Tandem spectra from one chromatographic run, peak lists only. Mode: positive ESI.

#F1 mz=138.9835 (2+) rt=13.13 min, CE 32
(60.3598,1.000);(74.5247,0.968);(264.4803,0.958)

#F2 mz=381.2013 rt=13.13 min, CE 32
(281.1136,0.016);(341.2133,0.007);(363.1859,0.024);(379.1879,0.009);(381.2022,1.000)

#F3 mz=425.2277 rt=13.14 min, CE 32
(169.0176,0.056);(171.0310,0.048);(185.0112,0.046);(187.0275,0.103);(189.0052,0.051);(197.0113,0.095);(199.0271,0.047);(207.0313,0.044);(209.0110,0.038);(211.0265,0.052);(221.0482,0.095);(235.0686,0.071);(237.0371,0.056);(249.0820,0.040);(251.0959,0.040);(263.0530,0.060);(277.0724,0.056);(279.0914,0.047);(283.0845,0.049);(291.0881,0.044);(297.1001,0.202);(311.1154,0.052);(319.1172,0.062);(365.1641,0.041);(375.1466,0.257);(393.1573,0.796);(407.1808,0.055);(411.1682,1.000)

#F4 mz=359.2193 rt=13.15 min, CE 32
(341.2091,0.008);(359.2194,1.000)

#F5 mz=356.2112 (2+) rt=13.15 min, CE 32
(86.0963,0.063);(89.0411,0.050);(89.0525,0.042);(99.0801,0.067);(105.0697,0.056);(119.0851,0.053);(133.0648,0.040);(147.0806,0.049);(159.1171,0.159);(161.1330,0.048);(169.1013,0.083);(187.1123,0.089);(203.1417,0.088);(205.1230,0.115);(265.1927,0.039);(273.2220,0.096);(283.2050,0.115);(291.2367,0.052);(301.2157,0.524);(302.2210,0.070);(319.2280,0.233);(320.2320,0.043);(375.1843,1.000);(376.1886,0.146);(393.1952,0.964);(394.1980,0.145);(407.2081,0.071);(411.2036,0.051)

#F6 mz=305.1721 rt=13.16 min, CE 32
(51.9401,0.022);(67.9348,0.032);(84.9380,0.018);(102.9476,0.016);(117.9636,0.010);(172.8733,0.010);(184.8633,0.008);(185.8671,0.010);(200.8568,0.012);(201.8653,0.044);(202.8730,0.106);(203.8788,0.030);(216.8888,0.021);(218.8683,0.156);(219.8738,0.042);(220.8841,0.177);(230.8680,0.021);(234.9011,0.028);(242.9026,0.020);(255.0550,0.011);(258.8440,0.013);(272.9459,0.013);(276.8531,0.019);(276.9391,0.009);(290.9629,0.044);(291.0871,0.012);(305.1679,1.000)

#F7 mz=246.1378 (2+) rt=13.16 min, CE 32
(55.9348,0.032);(94.4355,0.031);(99.0811,0.146);(157.0851,0.045);(165.9020,0.068);(167.9182,0.046);(168.9267,0.078);(173.0490,0.075);(180.0791,0.037);(183.8750,0.058);(183.9122,1.000);(185.9275,0.117);(188.0962,0.116);(197.1023,0.079);(199.9427,0.325);(201.9226,0.222);(202.0230,0.033);(203.9365,0.132);(211.3041,0.032);(213.9599,0.341);(217.9536,0.473);(219.9351,0.036);(231.9693,0.234);(233.0426,0.042);(237.1321,0.064);(246.1351,0.206);(375.1771,0.105);(393.1911,0.098)

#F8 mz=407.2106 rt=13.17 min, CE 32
(279.0927,0.033);(357.1736,0.276);(371.2176,0.057);(375.1848,1.000);(389.2094,0.049);(393.1950,0.993);(407.2104,0.171)

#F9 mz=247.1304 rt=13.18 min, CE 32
(84.9602,0.276);(158.9272,0.133);(159.1158,0.073);(168.9292,0.084);(171.0067,0.345);(182.9381,0.075);(183.9136,0.114);(184.9132,0.202);(185.0262,0.076);(186.9250,0.116);(187.1496,0.086);(189.0159,0.406);(201.0169,0.477);(203.0322,0.285);(204.9325,0.096);(205.0110,0.078);(211.1480,0.081);(214.9179,0.148);(214.9618,0.087);(215.0338,0.267);(215.0914,0.098);(218.9549,0.129);(219.0273,0.933);(219.0895,0.126);(232.9284,0.272);(232.9851,0.087);(233.0432,1.000)

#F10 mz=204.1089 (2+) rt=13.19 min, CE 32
(81.9356,0.202);(84.0444,0.227);(84.9598,0.406);(115.0750,0.229);(125.9619,0.507);(126.0548,0.911);(130.9450,0.238);(138.0549,0.233);(143.9733,0.757);(144.0673,0.229);(156.9612,0.214);(157.9525,0.345);(158.1199,0.264);(161.9830,0.314);(175.9608,0.885);(185.9371,0.179);(186.0771,0.210);(187.9789,0.357);(189.9766,1.000);(190.9979,0.581);(193.7810,0.199);(197.1007,0.257);(302.7841,0.242)

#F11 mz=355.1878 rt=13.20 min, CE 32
(313.1407,0.014);(355.1866,1.000)

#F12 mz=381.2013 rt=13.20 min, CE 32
(80.9481,0.092);(84.0807,0.114);(100.1125,0.088);(126.0272,0.073);(379.1863,0.139);(381.1984,1.000)

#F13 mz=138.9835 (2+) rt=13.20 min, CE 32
(55.9525,0.975);(106.2834,1.000)

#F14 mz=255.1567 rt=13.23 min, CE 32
(80.9482,0.079);(84.9598,1.000);(98.9841,0.078);(102.9696,0.067);(139.0731,0.199);(146.9791,0.120);(164.9888,0.214);(168.9265,0.084);(176.9904,0.103);(182.9990,0.128);(183.9136,0.062);(190.9700,0.123);(195.0010,0.248);(196.9190,0.128);(196.9572,0.135);(198.9275,0.062);(208.9795,0.380);(211.0298,0.058);(212.9447,0.053);(213.0103,0.481);(222.9940,0.523);(225.0468,0.061);(226.9832,0.255);(227.0303,0.077);(231.0202,0.060);(240.9381,0.123);(241.0056,0.380);(241.9495,0.056)

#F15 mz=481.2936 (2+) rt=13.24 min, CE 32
(69.0699,0.155);(81.0700,0.162);(86.0962,0.140);(107.0495,0.243);(119.0498,0.246);(123.0444,0.326);(147.0439,0.204);(154.4004,0.077);(165.0552,0.289);(166.5025,0.078);(218.1154,0.084);(273.2937,0.076);(303.8054,0.127);(419.8609,0.148);(440.2843,0.224);(440.7864,0.135);(449.2912,0.388);(449.7822,0.109);(454.2737,0.177);(458.2897,0.291);(463.2838,0.494);(463.7897,0.238);(467.9161,0.244);(472.2882,1.000);(472.7904,0.584)

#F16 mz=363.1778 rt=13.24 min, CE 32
(79.0547,0.437);(81.0696,0.516);(93.0701,0.509);(119.0861,1.000);(121.1020,0.445);(327.2316,0.675);(331.1551,0.662);(345.2436,0.913)

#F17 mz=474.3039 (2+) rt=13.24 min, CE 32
(81.0692,0.041);(99.0820,0.040);(100.0002,0.044);(107.0491,0.103);(119.0493,0.081);(120.0805,0.053);(123.0434,0.125);(147.0434,0.075);(165.0554,0.113);(224.9237,0.035);(234.3019,0.043);(239.5014,0.055);(241.4984,0.040);(328.0507,0.038);(403.7652,0.044);(433.2913,0.052);(442.2859,0.111);(442.7901,0.059);(450.3263,0.052);(451.2985,0.078);(451.7965,0.052);(455.7887,0.056);(456.2726,0.121);(456.7821,0.056);(464.7908,0.109);(465.3030,0.298);(465.7996,0.129);(474.3055,1.000)

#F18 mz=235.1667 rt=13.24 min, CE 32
(57.0699,0.613);(81.0699,0.300);(84.9597,0.941);(100.9918,0.324);(103.9802,0.267);(106.9636,0.679);(129.1393,0.455);(140.8951,0.882);(147.1182,0.268);(158.9054,0.417);(163.0273,0.477);(179.1074,0.627);(188.9165,0.499);(189.0434,0.736);(203.0544,0.436);(203.2258,0.285);(206.9269,0.947);(207.0549,1.000);(220.9099,0.356);(224.9361,0.334)

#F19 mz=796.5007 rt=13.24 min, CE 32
(81.0701,0.020);(90.0377,0.013);(130.1664,0.014);(199.1092,0.014);(203.8913,0.015);(307.1617,0.019);(334.1964,0.018);(446.2818,0.026);(448.3092,0.043);(464.3048,0.050);(536.3367,0.025);(554.3512,0.050);(564.3457,0.021);(578.3516,0.017);(778.4887,0.119);(796.5006,1.000)

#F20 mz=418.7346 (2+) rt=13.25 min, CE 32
(60.3434,0.045);(87.1115,0.041);(90.2503,0.044);(137.2587,0.040);(189.3411,0.043);(202.1322,0.052);(355.1544,0.059);(357.2415,1.000);(371.1568,0.185);(373.1717,0.087);(375.2516,0.052);(386.1267,0.060);(387.1252,0.055);(400.7179,0.102);(401.2063,0.122);(409.2241,0.074);(409.7272,0.294);(410.2330,0.154);(448.1811,0.042);(448.3029,0.243);(449.3114,0.054)

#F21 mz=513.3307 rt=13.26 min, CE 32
(102.0921,0.043);(120.1021,0.033);(240.2324,1.000);(274.1047,0.109);(513.3336,0.154)

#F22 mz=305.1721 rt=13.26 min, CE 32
(51.9400,0.161);(67.9347,0.207);(102.9472,0.056);(184.8635,0.058);(201.8651,0.252);(202.8736,0.608);(203.8781,0.160);(215.0957,0.157);(216.8880,0.089);(217.8603,0.072);(218.8684,0.979);(219.8745,0.265);(220.8396,0.061);(220.8844,1.000);(221.8836,0.121);(230.8681,0.126);(232.8807,0.058);(233.1064,0.225);(234.8992,0.223);(242.9020,0.144);(248.8787,0.050);(249.0766,0.158);(273.0816,0.096);(273.1379,0.230);(276.8532,0.125);(290.9608,0.277);(291.0850,0.106);(291.1533,0.091)

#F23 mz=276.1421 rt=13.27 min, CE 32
(55.9347,0.271);(71.0858,0.088);(71.9296,0.145);(72.9371,0.286);(84.9600,0.075);(89.9399,0.075);(90.9480,0.211);(102.9479,0.114);(104.9636,0.119);(105.9353,0.118);(113.9759,0.142);(128.9641,0.076);(129.9709,0.093);(131.9875,0.078);(151.9778,0.071);(208.8861,0.076);(216.0997,0.089);(229.0545,0.123);(230.0710,0.300);(230.1200,0.244);(231.0694,0.110);(234.1099,0.195);(240.2319,0.124);(248.0818,1.000);(249.0786,0.310);(262.0921,0.257);(263.0947,0.071);(266.0926,0.101)

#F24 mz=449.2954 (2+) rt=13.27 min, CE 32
(81.0699,0.305);(86.0972,0.155);(203.8847,0.153);(408.2792,0.322);(408.7891,0.178);(417.2890,0.195);(417.7834,0.172);(426.2896,0.241);(431.2845,0.468);(431.7866,0.227);(432.2765,0.150);(439.7925,0.274);(440.2874,1.000);(440.7906,0.340)

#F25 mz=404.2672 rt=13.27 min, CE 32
(53.9770,0.131);(80.9485,0.135);(114.1022,0.145);(180.0514,0.151);(228.2348,0.123);(386.2501,0.161);(390.1636,0.310);(404.2620,1.000)

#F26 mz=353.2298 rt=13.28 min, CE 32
(353.2300,1.000);(353.3901,0.008);(353.4354,0.008)

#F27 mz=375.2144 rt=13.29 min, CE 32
(100.9334,0.009);(199.9018,0.008);(235.0964,0.027);(241.7397,0.007);(343.2206,0.010);(355.2101,0.035);(357.2148,0.018);(375.2173,1.000)

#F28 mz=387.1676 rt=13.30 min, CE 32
(120.1022,0.037);(268.2636,1.000);(355.1893,0.032);(387.1634,0.226)

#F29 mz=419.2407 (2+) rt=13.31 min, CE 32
(71.0699,0.073);(73.4345,0.084);(81.0700,0.079);(83.9009,0.088);(107.4457,0.070);(192.9974,0.067);(244.8065,0.081);(347.1618,0.241);(355.1603,0.094);(357.2407,0.171);(359.2249,0.174);(371.1485,0.137);(373.1709,0.287);(375.1607,0.261);(387.7227,0.086);(391.1739,0.089);(400.7122,0.082);(401.1893,0.129);(409.7262,0.485);(410.2340,0.288);(410.7325,0.212);(419.2413,1.000);(448.2992,0.396);(464.3043,0.150)

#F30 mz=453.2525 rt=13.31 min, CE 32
(193.0546,0.042);(211.0666,0.038);(213.0806,0.047);(341.1826,0.088);(359.1891,0.988);(367.1900,0.104);(377.2002,0.279);(385.2005,0.100);(403.2160,0.172);(421.2258,1.000);(439.2373,0.596)

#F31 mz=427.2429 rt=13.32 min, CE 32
(300.1323,0.026);(365.2077,0.017);(369.1936,0.042);(371.1563,0.039);(391.1700,0.035);(409.2101,0.058);(417.7265,0.021);(418.7264,0.022);(427.2379,1.000)

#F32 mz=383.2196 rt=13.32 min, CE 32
(76.9172,0.036);(116.0056,0.044);(302.8199,0.049);(383.2244,1.000)

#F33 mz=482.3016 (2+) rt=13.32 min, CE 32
(69.0703,0.041);(80.9482,0.048);(81.0700,0.065);(86.0964,0.058);(107.0490,0.054);(123.0446,0.084);(147.0436,0.054);(165.0556,0.068);(203.8791,0.046);(291.8092,0.044);(303.8062,0.087);(307.7990,0.066);(405.8730,0.046);(419.8498,0.138);(449.9053,0.067);(450.2929,0.087);(450.7896,0.053);(453.8936,0.133);(458.7961,0.049);(459.2989,0.065);(463.7817,0.043);(464.2870,0.099);(464.7892,0.053);(467.9078,0.176);(472.7848,0.111);(473.2976,0.203);(473.7906,0.098);(482.2947,1.000)

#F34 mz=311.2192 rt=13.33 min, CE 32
(279.2129,0.035);(296.9175,0.005);(311.2198,1.000)

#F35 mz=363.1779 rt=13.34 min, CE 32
(167.0318,1.000);(302.7737,0.112)

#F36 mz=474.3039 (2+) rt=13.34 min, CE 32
(81.0694,0.065);(103.0542,0.051);(107.0494,0.074);(109.0643,0.036);(119.0493,0.088);(123.0443,0.115);(147.0432,0.087);(165.0546,0.105);(182.0831,0.047);(433.2909,0.080);(433.7955,0.057);(442.2973,0.214);(442.7946,0.110);(451.2998,0.145);(451.7953,0.039);(455.7806,0.043);(456.2889,0.145);(456.7863,0.051);(464.7898,0.135);(465.2983,0.523);(465.7977,0.201);(474.3044,1.000);(574.1126,0.035)

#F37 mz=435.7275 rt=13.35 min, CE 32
(81.0698,0.507);(107.0491,0.592);(302.7892,0.434);(321.1240,0.651);(329.1731,0.584);(347.1816,0.710);(371.1525,0.400);(410.2282,0.486);(417.7161,0.506);(418.2551,0.557);(419.7329,0.499);(426.2804,1.000);(426.7197,0.890);(427.2309,0.462);(435.7313,0.895)

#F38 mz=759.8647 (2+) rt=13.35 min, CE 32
(196.1994,0.087);(253.4855,0.081);(291.8074,0.105);(303.8115,0.087);(397.9058,0.138);(405.8789,0.150);(439.9185,0.467);(538.8730,0.089);(584.9055,0.167);(596.8925,0.198);(598.8902,1.000);(599.8918,0.330);(612.8893,0.107);(741.4506,0.335);(742.4384,0.124);(757.8571,0.311);(920.8287,0.092)

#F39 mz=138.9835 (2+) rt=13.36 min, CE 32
(50.0855,0.912);(79.9522,0.899);(105.0286,0.920);(134.5692,0.880);(166.8408,0.881);(212.5789,1.000)

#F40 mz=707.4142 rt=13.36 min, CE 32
(61.9308,0.009);(176.8372,0.013);(211.8716,0.010);(234.1500,0.011);(505.2725,0.012);(562.3220,0.012);(671.4004,0.018);(689.4055,0.170);(707.4132,1.000)

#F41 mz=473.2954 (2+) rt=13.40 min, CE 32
(69.0702,0.031);(81.0700,0.047);(84.0816,0.033);(107.0497,0.109);(119.0496,0.074);(120.0812,0.076);(121.0664,0.033);(123.0442,0.155);(137.7966,0.032);(142.7189,0.031);(147.0458,0.100);(165.0549,0.146);(166.0877,0.081);(300.1319,0.038);(367.2269,0.115);(411.2551,0.066);(423.2755,0.033);(432.2873,0.108);(441.2936,0.086);(441.7961,0.048);(446.2944,0.032);(448.3103,0.034);(450.2983,0.089);(455.2408,0.615);(463.7961,0.062);(464.2876,0.264);(464.7905,0.146);(473.2979,1.000)

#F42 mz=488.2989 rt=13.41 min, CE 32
(228.2272,0.085);(413.2680,0.110);(488.3044,1.000)

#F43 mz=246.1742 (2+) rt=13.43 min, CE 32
(157.0870,0.043);(165.9030,0.043);(167.9177,0.059);(168.9259,0.079);(175.0671,0.031);(183.9125,1.000);(184.9154,0.033);(185.9281,0.106);(186.9349,0.037);(199.9438,0.328);(201.0154,0.041);(201.9231,0.237);(203.9393,0.109);(213.9593,0.315);(217.9541,0.458);(219.0292,0.089);(219.8673,0.033);(219.9341,0.035);(231.9698,0.189);(232.0410,0.036);(232.9278,0.040);(233.0444,0.073);(240.1210,0.031)

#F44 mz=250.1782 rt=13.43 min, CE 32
(98.9838,0.940);(173.0134,0.710);(190.1683,1.000)

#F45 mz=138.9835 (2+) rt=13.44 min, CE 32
(69.0127,0.885);(106.3299,0.826);(135.1944,1.000)

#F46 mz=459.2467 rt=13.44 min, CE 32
(51.0243,0.023);(84.0799,0.012);(107.0481,0.011);(137.0462,0.014);(172.0025,0.011);(181.0578,0.048);(215.8706,0.010);(280.0947,0.010);(450.2756,0.012);(450.7769,0.012);(459.2464,1.000)

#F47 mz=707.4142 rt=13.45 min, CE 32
(80.9477,0.020);(689.3964,0.141);(707.4133,1.000)

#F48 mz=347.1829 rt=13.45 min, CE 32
(95.0859,0.015);(164.9842,0.019);(188.9149,0.026);(192.9784,0.034);(229.1801,0.038);(233.0729,0.023);(273.1093,0.032);(291.1187,0.081);(329.2498,0.080);(347.1824,1.000)

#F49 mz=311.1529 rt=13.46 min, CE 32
(84.9596,1.000);(176.9829,0.353);(208.8815,0.558);(218.8680,0.549);(284.8827,0.598);(296.9203,0.474)

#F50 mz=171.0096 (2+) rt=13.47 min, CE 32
(62.9357,0.057);(72.0444,0.101);(74.9310,0.209);(78.9305,0.107);(78.9500,0.047);(79.9384,0.049);(88.9529,0.039);(89.0710,0.236);(92.9464,0.081);(95.9334,0.184);(96.9413,0.070);(106.9573,0.147);(108.9413,0.675);(110.9570,0.757);(114.9707,0.041);(124.9365,0.080);(124.9702,0.089);(126.9523,0.061);(128.9870,0.084);(136.9353,0.057);(138.9516,0.085);(139.0078,0.051);(142.9468,0.046);(143.0031,0.050);(155.0035,0.056);(156.9631,0.144);(157.0181,1.000);(158.0183,0.049)

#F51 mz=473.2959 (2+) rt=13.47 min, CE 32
(69.0706,0.060);(81.0700,0.116);(86.0966,0.060);(103.0544,0.116);(107.0499,0.113);(112.2648,0.072);(119.0497,0.094);(120.0815,0.099);(123.0455,0.229);(147.0443,0.128);(165.0552,0.161);(166.0862,0.130);(367.2314,0.075);(399.2481,0.061);(409.2658,0.080);(423.2892,0.069);(432.2854,0.136);(432.7807,0.136);(441.2902,0.208);(441.7867,0.103);(450.2924,0.162);(455.2719,0.293);(455.7902,0.153);(463.7776,0.118);(464.2892,0.538);(464.7874,0.230);(473.2961,1.000);(518.6255,0.064)

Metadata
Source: Homo sapiens
Acquired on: Thermo Q Exactive HF-X Orbitrap
Clinical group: low semen quality
Material: seminal plasma
Birth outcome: Not-live birth
Sample: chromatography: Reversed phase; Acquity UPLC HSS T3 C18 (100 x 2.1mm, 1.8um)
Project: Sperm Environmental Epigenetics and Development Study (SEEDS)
